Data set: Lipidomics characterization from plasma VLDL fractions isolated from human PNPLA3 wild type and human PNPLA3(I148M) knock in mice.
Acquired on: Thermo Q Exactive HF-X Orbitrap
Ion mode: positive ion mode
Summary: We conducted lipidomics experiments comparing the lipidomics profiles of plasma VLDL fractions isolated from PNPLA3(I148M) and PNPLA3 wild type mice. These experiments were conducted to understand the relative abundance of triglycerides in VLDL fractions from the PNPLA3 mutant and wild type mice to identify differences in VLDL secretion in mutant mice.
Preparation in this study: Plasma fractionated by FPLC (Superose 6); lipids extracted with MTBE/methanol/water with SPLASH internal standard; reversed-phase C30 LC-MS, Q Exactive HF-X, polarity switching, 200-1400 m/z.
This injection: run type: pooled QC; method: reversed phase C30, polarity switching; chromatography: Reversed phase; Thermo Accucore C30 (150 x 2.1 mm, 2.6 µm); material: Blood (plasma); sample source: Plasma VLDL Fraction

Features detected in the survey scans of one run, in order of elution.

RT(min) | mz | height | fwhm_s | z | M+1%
21.26 | 931.8152 | 8.3e5 | 5 | - | -
21.27 | 874.7853 | 3.4e8 | 6 | 1 | 61
21.27 | 945.8220 | 2.1e7 | 6 | 1 | 68
21.27 | 879.7402 | 1.3e7 | 7 | 1 | 57
21.27 | 218.6979 | 2.6e6 | 5 | 2 | 20
21.27 | 218.9419 | 1.9e6 | 6 | - | -
21.27 | 218.9487 | 1.6e6 | 5 | - | -
21.27 | 941.8287 | 1.6e6 | 4 | 1 | 95
21.28 | 917.8277 | 2.0e6 | 5 | 1 | 57
21.28 | 895.7141 | 1.5e6 | 6 | 1 | 60
21.28 | 647.6266 | 1.2e6 | 42 | - | -
21.28 | 577.5175 | 1.0e6 | 6 | - | -
21.28 | 1031.8965 | 9.9e5 | 4 | - | -
21.28 | 454.3734 | 9.7e5 | 342 | - | -
21.29 | 928.8220 | 2.9e6 | 9 | - | -
21.29 | 930.8148 | 1.1e6 | 5 | - | -
21.29 | 575.5026 | 1.5e6 | 5 | - | -
21.29 | 380.3366 | 8.4e5 | 317 | - | -
21.30 | 848.7697 | 5.2e7 | 5 | 1 | 57
21.30 | 227.1135 | 8.2e5 | 116 | - | -
21.31 | 926.8156 | 1.1e7 | 6 | 1 | 70
21.31 | 919.8052 | 3.3e6 | 5 | 1 | 63
21.32 | 853.7251 | 3.1e6 | 5 | 1 | 54
21.34 | 785.6705 | 7.3e5 | 7 | - | -
21.39 | 976.8321 | 1.2e6 | 6 | 1 | 69
21.40 | 723.6590 | 2.3e6 | 6 | 1 | 49
21.40 | 369.3509 | 7.3e5 | 6 | 1 | 38
21.42 | 862.7854 | 4.7e6 | 6 | 1 | 59
21.43 | 725.6075 | 9.6e5 | 26 | 1 | 22
21.44 | 950.8167 | 3.5e6 | 6 | 1 | 74
21.45 | 708.6089 | 9.6e5 | 21 | - | -
21.46 | 836.7698 | 1.9e6 | 6 | 1 | 59
21.47 | 914.8168 | 1.2e6 | 6 | 1 | 72
21.48 | 343.1721 | 1.5e6 | 39 | - | -
21.49 | 285.1303 | 7.3e5 | 21 | - | -
21.50 | 924.8012 | 2.9e6 | 5 | 1 | 68
21.51 | 888.8011 | 5.1e6 | 6 | 1 | 61
21.51 | 810.7544 | 1.0e6 | 5 | 1 | 58
21.52 | 327.2499 | 1.5e6 | 25 | - | -
21.54 | 408.3080 | 1.0e6 | 20 | - | -
